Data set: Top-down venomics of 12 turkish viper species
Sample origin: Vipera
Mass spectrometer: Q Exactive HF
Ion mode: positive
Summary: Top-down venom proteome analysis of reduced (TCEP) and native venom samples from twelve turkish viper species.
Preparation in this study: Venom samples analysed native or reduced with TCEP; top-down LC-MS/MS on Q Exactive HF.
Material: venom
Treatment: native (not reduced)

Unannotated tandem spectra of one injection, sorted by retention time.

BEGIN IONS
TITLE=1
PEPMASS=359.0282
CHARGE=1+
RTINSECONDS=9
60.086 46
73.047 133
74.047 117
91.058 999
92.057 372
92.061 148
93.055 362
122.852 42
179.215 44
218.215 46
219.025 184
219.027 671
219.029 135
235.822 43
270.975 53
274.077 45
285.010 66
286.009 92
287.007 263
287.009 46
288.006 324
288.010 58
288.787 44
289.003 118
291.141 48
299.157 49
303.331 208
332.686 43
END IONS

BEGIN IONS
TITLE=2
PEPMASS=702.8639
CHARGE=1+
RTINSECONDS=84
80.948 480
82.946 141
90.977 561
96.922 223
98.919 72
120.004 884
132.987 143
158.019 67
158.964 422
160.035 449
176.009 61
177.025 76
198.862 59
206.894 91
208.891 59
216.923 258
218.156 156
218.162 76
218.164 76
218.920 63
226.952 999
245.949 185
255.978 181
257.062 121
296.010 78
314.084 75
336.067 64
354.077 298
END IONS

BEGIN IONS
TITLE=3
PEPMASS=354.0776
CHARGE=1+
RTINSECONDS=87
62.982 73
72.081 22
73.047 26
91.058 102
104.009 72
104.993 181
132.987 999
133.991 23
144.040 29
146.019 104
147.998 23
160.035 50
172.035 75
216.025 180
226.069 106
244.079 284
245.083 20
285.010 62
336.067 133
354.077 148
END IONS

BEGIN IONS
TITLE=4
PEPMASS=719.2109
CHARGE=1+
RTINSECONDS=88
110.072 40
132.987 145
147.998 22
216.024 23
219.056 41
226.069 78
318.056 25
336.067 999
337.070 78
354.077 24
364.125 21
389.141 24
406.132 45
540.130 120
719.210 32
END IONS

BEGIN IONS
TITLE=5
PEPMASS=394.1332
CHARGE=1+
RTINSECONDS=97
90.948 27
129.018 999
130.022 89
139.003 185
145.966 37
147.029 134
149.961 24
154.995 23
157.013 294
158.017 27
161.961 56
163.977 22
169.011 92
173.025 371
183.010 43
191.972 34
201.020 87
205.951 35
219.031 175
219.967 30
243.031 70
310.022 23
END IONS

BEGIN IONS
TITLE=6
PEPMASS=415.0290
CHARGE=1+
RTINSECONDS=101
125.021 44
154.995 180
169.011 999
170.014 41
195.007 45
197.006 127
215.016 86
217.791 27
223.002 41
240.016 97
241.013 465
242.016 20
293.008 51
310.022 42
311.018 224
325.034 33
355.008 81
397.019 30
END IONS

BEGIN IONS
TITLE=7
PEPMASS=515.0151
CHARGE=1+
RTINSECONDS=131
132.987 79
154.982 52
158.977 47
166.982 52
182.977 61
184.993 122
195.013 97
199.008 44
203.003 270
243.034 326
251.003 195
254.002 53
254.998 360
268.017 75
269.014 999
270.014 60
270.017 61
278.998 53
296.972 79
297.009 254
303.330 61
315.019 59
322.988 102
335.024 61
340.002 63
340.998 695
341.046 71
359.009 75
END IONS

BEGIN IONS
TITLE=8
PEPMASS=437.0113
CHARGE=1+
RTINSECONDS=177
70.066 59
88.979 131
103.013 69
106.989 80
132.987 175
147.003 92
156.987 208
172.999 105
200.977 75
208.973 65
217.816 49
217.818 250
217.820 39
217.821 70
217.823 95
217.824 134
217.826 99
218.988 53
236.998 308
243.988 132
244.984 559
261.998 236
262.995 999
280.958 44
298.969 59
303.329 46
303.331 46
437.011 280
END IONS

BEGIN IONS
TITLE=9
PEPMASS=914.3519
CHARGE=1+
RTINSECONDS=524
80.918 31
303.329 23
326.107 21
480.182 97
511.203 30
568.224 29
625.246 36
666.261 59
671.251 78
682.267 35
710.262 44
728.273 999
729.276 185
896.342 21
914.352 948
END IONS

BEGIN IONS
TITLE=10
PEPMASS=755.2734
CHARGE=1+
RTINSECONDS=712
70.066 49
160.035 397
219.046 263
303.329 58
314.109 311
328.103 72
344.119 68
353.083 98
438.151 50
460.159 89
464.131 58
482.141 999
483.145 144
494.141 81
500.188 177
501.191 45
560.223 78
579.194 174
580.178 50
588.218 76
590.234 55
597.204 169
598.208 58
610.200 121
707.252 99
725.263 895
726.266 250
755.274 839
END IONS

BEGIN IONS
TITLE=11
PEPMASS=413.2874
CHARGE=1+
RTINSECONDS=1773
71.086 6
73.029 5
74.097 26
80.948 12
81.070 7
82.946 14
86.078 5
90.977 14
91.960 5
95.086 6
142.005 5
203.180 6
254.926 7
261.178 5
289.830 5
303.330 144
359.000 6
360.695 5
378.461 5
396.416 5
413.287 999
END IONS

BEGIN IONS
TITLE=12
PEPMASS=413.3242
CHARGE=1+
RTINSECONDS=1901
74.097 17
80.948 18
82.946 7
90.977 11
217.028 57
217.036 31
303.331 20
413.324 999
END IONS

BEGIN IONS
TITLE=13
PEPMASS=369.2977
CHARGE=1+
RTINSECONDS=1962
75.027 38
91.058 31
93.037 101
116.053 999
117.052 47
117.056 42
118.050 20
134.063 260
219.067 40
219.069 33
285.010 20
306.279 28
369.298 683
END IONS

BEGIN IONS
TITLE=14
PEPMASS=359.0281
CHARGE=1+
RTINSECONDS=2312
73.047 133
74.047 49
75.044 47
87.024 40
91.058 999
92.057 160
92.061 67
93.055 266
112.093 38
116.962 41
119.952 40
130.902 43
162.151 39
163.073 39
163.980 47
170.955 38
178.802 40
181.818 39
182.134 39
235.935 41
240.201 38
286.009 84
287.007 152
288.006 317
288.010 107
303.330 486
307.309 38
335.240 40
END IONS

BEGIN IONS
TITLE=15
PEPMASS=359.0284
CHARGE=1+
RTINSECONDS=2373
73.047 247
74.047 76
91.058 999
92.057 129
92.061 103
93.055 279
114.074 60
187.112 62
219.078 68
219.080 120
219.081 350
219.083 524
219.087 88
219.111 94
219.112 184
219.113 276
219.115 203
219.116 79
219.118 60
268.009 50
286.010 56
287.007 241
288.006 276
289.003 149
293.767 50
303.330 250
305.017 50
313.180 49
END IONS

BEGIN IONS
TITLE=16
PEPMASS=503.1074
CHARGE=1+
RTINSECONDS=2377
73.047 85
91.058 341
149.045 89
167.056 769
168.055 41
219.082 31
219.083 93
219.085 195
219.087 50
219.088 65
219.113 27
219.114 74
219.115 92
219.117 69
219.120 27
239.095 122
281.051 115
283.031 31
299.062 999
300.061 105
300.065 44
303.329 46
303.331 47
325.833 21
344.977 293
345.976 55
359.029 113
415.037 81
END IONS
